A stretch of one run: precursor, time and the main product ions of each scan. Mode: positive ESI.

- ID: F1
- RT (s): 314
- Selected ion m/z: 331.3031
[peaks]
99.061 | 0.10
109.102 | 0.10
111.080 | 0.16
113.028 | 0.08
117.998 | 0.08
127.034 | 0.13
135.086 | 0.06
141.097 | 0.03
145.107 | 0.17
149.067 | 0.18
212.210 | 0.11
220.024 | 0.07
230.029 | 0.17
239.143 | 0.10
242.864 | 0.11
282.008 | 0.13
285.071 | 0.07
295.225 | 0.12
307.034 | 0.10
313.125 | 0.19
313.289 | 0.14
314.265 | 0.10
318.724 | 0.18
326.336 | 0.04
331.301 | 1.00
END

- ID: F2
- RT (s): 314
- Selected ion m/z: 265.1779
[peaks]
114.949 | 0.07
132.958 | 0.03
156.996 | 0.06
209.117 | 0.14
210.117 | 0.03
219.176 | 0.06
229.109 | 0.06
230.932 | 0.07
252.959 | 0.04
265.177 | 1.00
END

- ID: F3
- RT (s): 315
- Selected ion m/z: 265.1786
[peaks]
170.122 | 0.02
209.054 | 0.09
210.122 | 0.14
212.914 | 0.09
218.939 | 0.10
223.160 | 0.07
225.184 | 0.14
229.109 | 0.11
229.196 | 0.13
235.095 | 0.12
243.025 | 0.01
247.116 | 0.08
265.181 | 1.00
END

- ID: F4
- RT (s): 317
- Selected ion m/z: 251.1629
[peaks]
161.061 | 0.12
179.107 | 1.00
192.145 | 0.17
200.014 | 0.05
233.184 | 0.16
234.939 | 0.17
235.164 | 0.24
251.165 | 0.58
END

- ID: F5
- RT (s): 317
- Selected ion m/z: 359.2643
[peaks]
95.048 | 0.30
95.088 | 0.34
109.098 | 0.29
139.017 | 0.28
179.094 | 0.28
209.191 | 0.21
251.236 | 0.28
256.183 | 0.19
257.193 | 0.20
272.921 | 0.16
295.086 | 0.37
297.188 | 0.40
303.196 | 0.23
307.021 | 0.30
323.258 | 0.15
324.245 | 0.14
325.259 | 0.43
329.888 | 0.28
330.882 | 0.35
341.252 | 1.00
342.267 | 0.10
343.222 | 0.06
357.019 | 0.23
357.247 | 0.19
END

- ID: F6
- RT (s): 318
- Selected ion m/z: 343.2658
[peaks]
77.012 | 0.09
95.015 | 0.25
95.086 | 0.06
144.055 | 0.07
147.001 | 0.06
159.086 | 0.06
171.078 | 0.13
173.099 | 0.17
187.132 | 0.06
211.117 | 0.08
217.122 | 0.09
227.150 | 0.06
241.126 | 0.08
243.181 | 0.07
245.151 | 0.07
251.265 | 0.09
260.171 | 0.06
265.213 | 0.11
279.236 | 0.08
283.211 | 0.06
287.207 | 0.06
300.928 | 0.06
323.239 | 0.15
325.258 | 1.00
326.258 | 0.17
330.004 | 0.06
341.246 | 0.15
343.267 | 0.53
END

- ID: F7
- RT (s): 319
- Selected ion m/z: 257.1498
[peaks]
181.121 | 0.48
183.073 | 0.25
193.206 | 0.48
205.196 | 0.64
216.116 | 0.55
239.144 | 1.00
241.173 | 0.36
END

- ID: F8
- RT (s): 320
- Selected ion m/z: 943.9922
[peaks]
168.026 | 0.11
216.098 | 0.10
228.995 | 0.10
230.927 | 0.11
256.915 | 0.07
322.974 | 0.08
354.222 | 0.09
395.145 | 0.08
416.039 | 0.13
448.977 | 0.07
491.976 | 0.09
532.866 | 0.08
641.017 | 0.08
644.453 | 0.10
707.071 | 0.08
716.070 | 0.07
717.030 | 0.12
762.743 | 0.08
815.026 | 0.07
817.010 | 0.08
862.026 | 0.07
867.122 | 0.08
883.020 | 0.12
896.021 | 0.08
903.236 | 0.06
919.109 | 0.06
920.955 | 0.09
943.987 | 1.00
END

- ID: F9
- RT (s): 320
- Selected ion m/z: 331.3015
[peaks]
95.049 | 0.27
95.087 | 0.30
99.986 | 0.22
101.049 | 0.27
105.065 | 0.24
112.085 | 0.21
131.088 | 0.18
139.074 | 0.18
149.099 | 0.17
167.007 | 0.27
196.129 | 0.10
201.052 | 0.22
217.158 | 0.20
239.229 | 0.12
293.269 | 0.14
310.009 | 0.35
313.221 | 0.36
313.279 | 0.25
313.317 | 0.22
329.151 | 0.19
329.192 | 0.19
329.234 | 0.17
331.301 | 1.00
END

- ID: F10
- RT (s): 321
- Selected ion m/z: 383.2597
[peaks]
115.071 | 0.02
154.930 | 0.03
196.136 | 0.05
255.100 | 0.02
325.214 | 0.02
342.036 | 0.04
349.183 | 0.02
365.085 | 0.04
365.234 | 0.02
366.263 | 0.03
367.121 | 0.04
381.242 | 0.37
383.259 | 1.00
END

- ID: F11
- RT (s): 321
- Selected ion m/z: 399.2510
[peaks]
126.095 | 0.07
159.025 | 0.18
196.098 | 0.25
196.124 | 0.12
213.059 | 0.13
233.118 | 0.18
237.158 | 0.14
255.143 | 0.14
258.068 | 0.11
269.115 | 0.10
277.189 | 0.13
283.035 | 0.12
296.324 | 0.28
297.076 | 0.18
305.069 | 0.13
339.096 | 0.07
363.207 | 0.12
370.998 | 0.16
380.265 | 0.29
383.200 | 0.16
384.237 | 0.09
397.007 | 0.13
397.164 | 0.20
397.209 | 0.16
397.319 | 0.13
397.369 | 0.05
399.254 | 1.00
END

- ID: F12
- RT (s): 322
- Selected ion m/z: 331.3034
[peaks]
147.085 | 0.22
147.113 | 0.18
149.056 | 0.79
151.147 | 0.34
187.148 | 0.43
209.116 | 0.51
211.200 | 0.41
222.139 | 0.09
223.933 | 0.19
239.204 | 0.19
243.211 | 0.23
251.163 | 0.33
257.064 | 0.36
258.189 | 0.27
273.121 | 0.48
279.231 | 0.26
286.117 | 0.31
294.212 | 0.20
295.208 | 0.23
311.295 | 0.27
329.196 | 0.31
331.299 | 1.00
END

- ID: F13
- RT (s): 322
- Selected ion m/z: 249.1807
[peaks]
114.050 | 0.57
141.162 | 1.00
191.146 | 0.53
194.949 | 0.89
227.975 | 0.54
231.095 | 0.17
END

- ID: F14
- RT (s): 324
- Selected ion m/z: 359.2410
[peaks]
115.056 | 0.05
133.111 | 0.08
170.048 | 0.07
173.044 | 0.08
195.130 | 0.08
198.930 | 0.12
199.075 | 0.08
227.113 | 0.08
246.218 | 0.07
251.197 | 0.09
254.165 | 0.06
255.230 | 0.07
275.248 | 0.13
305.201 | 0.05
314.210 | 0.06
320.221 | 0.06
323.242 | 0.14
325.249 | 0.05
338.311 | 0.02
339.229 | 0.11
341.247 | 0.35
343.273 | 0.07
349.006 | 0.08
357.048 | 0.03
357.113 | 0.07
357.236 | 0.07
359.241 | 1.00
END

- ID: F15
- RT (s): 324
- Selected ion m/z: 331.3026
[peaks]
149.059 | 0.16
157.131 | 0.21
172.958 | 0.27
177.096 | 0.21
244.107 | 0.33
257.226 | 0.22
266.950 | 0.15
279.133 | 0.23
279.247 | 0.21
280.005 | 0.21
295.277 | 0.17
310.918 | 0.21
311.175 | 0.20
311.265 | 0.15
313.201 | 0.04
313.293 | 0.24
314.294 | 0.20
329.200 | 0.26
331.304 | 1.00
END

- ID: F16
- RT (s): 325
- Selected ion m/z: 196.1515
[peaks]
90.042 | 0.12
91.057 | 0.14
95.048 | 0.09
107.051 | 0.13
125.069 | 0.10
151.148 | 0.09
155.123 | 0.15
167.070 | 0.47
172.048 | 0.05
173.138 | 1.00
177.167 | 0.11
179.145 | 0.12
191.156 | 0.11
196.152 | 0.82
END

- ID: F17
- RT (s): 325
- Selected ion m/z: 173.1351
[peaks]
105.078 | 0.18
107.050 | 0.21
134.011 | 0.14
154.006 | 0.24
173.134 | 1.00
END

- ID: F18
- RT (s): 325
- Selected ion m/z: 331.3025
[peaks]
94.878 | 0.52
95.063 | 0.27
101.011 | 0.43
109.110 | 0.95
111.058 | 0.55
111.078 | 0.82
113.026 | 0.62
118.002 | 0.53
127.110 | 0.71
133.098 | 0.67
147.082 | 0.49
151.108 | 0.66
219.097 | 0.46
248.935 | 0.35
251.272 | 0.64
254.872 | 0.79
259.122 | 0.39
267.871 | 0.50
272.133 | 0.71
275.167 | 0.56
283.164 | 0.50
287.184 | 0.57
290.175 | 0.67
295.869 | 0.63
313.305 | 1.00
314.189 | 0.56
318.961 | 0.26
329.276 | 0.57
END

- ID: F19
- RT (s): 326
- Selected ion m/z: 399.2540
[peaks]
143.001 | 0.19
154.023 | 0.16
200.946 | 0.29
227.110 | 0.24
234.181 | 0.17
241.124 | 0.22
255.123 | 0.15
268.161 | 0.19
287.028 | 0.17
298.185 | 0.18
299.681 | 0.05
311.189 | 0.17
329.186 | 0.13
335.108 | 0.28
340.890 | 0.32
348.033 | 0.17
368.977 | 0.22
379.138 | 0.16
379.232 | 0.20
379.319 | 0.14
380.323 | 0.09
383.216 | 0.27
397.242 | 0.28
399.253 | 1.00
END

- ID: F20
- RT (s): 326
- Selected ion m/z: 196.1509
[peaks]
81.075 | 0.03
90.062 | 0.28
97.992 | 0.21
125.063 | 0.18
156.124 | 0.13
167.071 | 0.45
168.084 | 0.45
173.130 | 0.19
175.131 | 0.16
176.980 | 0.62
191.119 | 0.20
191.150 | 0.38
196.153 | 1.00
END

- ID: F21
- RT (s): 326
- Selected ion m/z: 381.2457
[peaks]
107.078 | 0.03
175.109 | 0.05
187.128 | 0.05
221.078 | 0.03
233.188 | 0.04
269.168 | 0.04
304.163 | 0.03
326.256 | 0.03
331.024 | 0.01
343.165 | 0.05
343.266 | 0.03
344.264 | 0.04
367.278 | 0.07
371.007 | 0.05
381.243 | 1.00
END

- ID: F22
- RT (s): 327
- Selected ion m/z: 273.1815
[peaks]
97.106 | 0.15
191.048 | 0.16
228.182 | 0.11
243.094 | 0.15
255.105 | 0.10
255.194 | 0.14
256.096 | 0.17
256.276 | 0.13
259.172 | 0.14
273.183 | 1.00
END

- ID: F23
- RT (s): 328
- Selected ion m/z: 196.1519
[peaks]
81.071 | 0.16
91.068 | 0.08
117.071 | 0.06
136.075 | 0.07
140.963 | 0.11
149.007 | 0.11
149.060 | 0.07
155.124 | 0.11
158.967 | 0.11
167.072 | 0.14
173.082 | 0.20
173.136 | 1.00
174.139 | 0.12
174.970 | 0.17
177.171 | 0.15
183.893 | 0.06
191.144 | 0.38
196.153 | 0.94
END

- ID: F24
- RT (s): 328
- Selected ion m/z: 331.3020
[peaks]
81.072 | 0.10
91.050 | 0.06
99.024 | 0.12
107.051 | 0.11
123.083 | 0.10
131.103 | 0.17
149.059 | 0.15
159.085 | 0.09
195.101 | 0.08
195.994 | 0.04
223.061 | 0.13
225.038 | 0.13
227.014 | 0.06
252.184 | 0.07
267.269 | 0.06
273.211 | 0.06
274.897 | 0.09
295.154 | 0.10
295.277 | 0.05
298.278 | 0.04
299.090 | 0.08
303.146 | 0.05
308.214 | 0.07
312.904 | 0.05
313.205 | 0.04
313.286 | 0.20
329.181 | 0.22
331.299 | 1.00
END

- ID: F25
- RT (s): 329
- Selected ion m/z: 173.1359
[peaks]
87.044 | 0.11
92.048 | 0.05
95.085 | 0.14
97.047 | 0.10
105.078 | 0.10
107.048 | 0.17
109.067 | 0.11
155.132 | 0.08
173.136 | 1.00
END

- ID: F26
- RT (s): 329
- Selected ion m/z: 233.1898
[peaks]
83.086 | 1.00
85.101 | 0.84
212.195 | 0.98
215.053 | 0.66
216.156 | 0.72
219.073 | 0.60
END

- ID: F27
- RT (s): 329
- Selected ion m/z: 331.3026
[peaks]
77.016 | 0.19
110.103 | 0.12
127.111 | 0.14
131.067 | 0.12
133.111 | 0.09
135.081 | 0.12
137.096 | 0.09
139.078 | 0.08
161.140 | 0.08
196.143 | 0.15
207.032 | 0.27
223.062 | 0.80
225.045 | 0.39
235.206 | 0.09
241.077 | 0.16
251.275 | 0.14
261.915 | 0.09
284.912 | 0.07
297.087 | 0.14
297.189 | 0.09
299.061 | 0.08
311.222 | 0.12
313.168 | 0.08
313.289 | 0.10
314.274 | 0.07
314.293 | 0.09
329.189 | 0.24
331.303 | 1.00
END

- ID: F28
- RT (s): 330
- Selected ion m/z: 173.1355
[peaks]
89.060 | 0.14
91.059 | 0.22
101.064 | 0.13
108.049 | 0.13
109.071 | 0.16
123.079 | 0.15
125.068 | 0.09
155.120 | 0.13
156.144 | 0.08
159.035 | 0.20
173.138 | 1.00
END

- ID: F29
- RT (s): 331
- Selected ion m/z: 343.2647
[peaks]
93.076 | 0.10
137.131 | 0.16
161.083 | 0.25
173.101 | 0.31
176.077 | 0.18
187.122 | 0.25
223.021 | 0.31
262.080 | 0.21
282.183 | 0.21
297.104 | 0.20
323.237 | 0.44
324.247 | 0.30
325.080 | 0.21
325.200 | 0.19
325.257 | 1.00
326.025 | 0.24
326.253 | 0.59
327.282 | 0.28
335.374 | 0.11
341.169 | 0.17
341.257 | 0.91
341.707 | 0.27
343.263 | 0.93
END

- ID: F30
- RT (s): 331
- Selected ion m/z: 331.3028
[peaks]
95.024 | 0.30
151.109 | 0.18
181.123 | 0.17
183.097 | 0.17
187.012 | 0.23
207.032 | 0.34
222.047 | 0.24
223.063 | 1.00
224.070 | 0.46
225.043 | 0.82
227.021 | 0.24
240.138 | 0.19
251.197 | 0.22
267.008 | 0.22
273.030 | 0.27
293.246 | 0.27
296.229 | 0.20
297.083 | 0.62
298.088 | 0.38
299.067 | 0.45
308.220 | 0.17
313.175 | 0.18
313.286 | 0.17
313.311 | 0.20
314.173 | 0.24
329.136 | 0.20
329.184 | 0.17
331.306 | 0.49
END

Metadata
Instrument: maXis
Run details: run type: blank; method: C18 reverse phase, ESI positive, maXis
Title: Shiseido skin samples
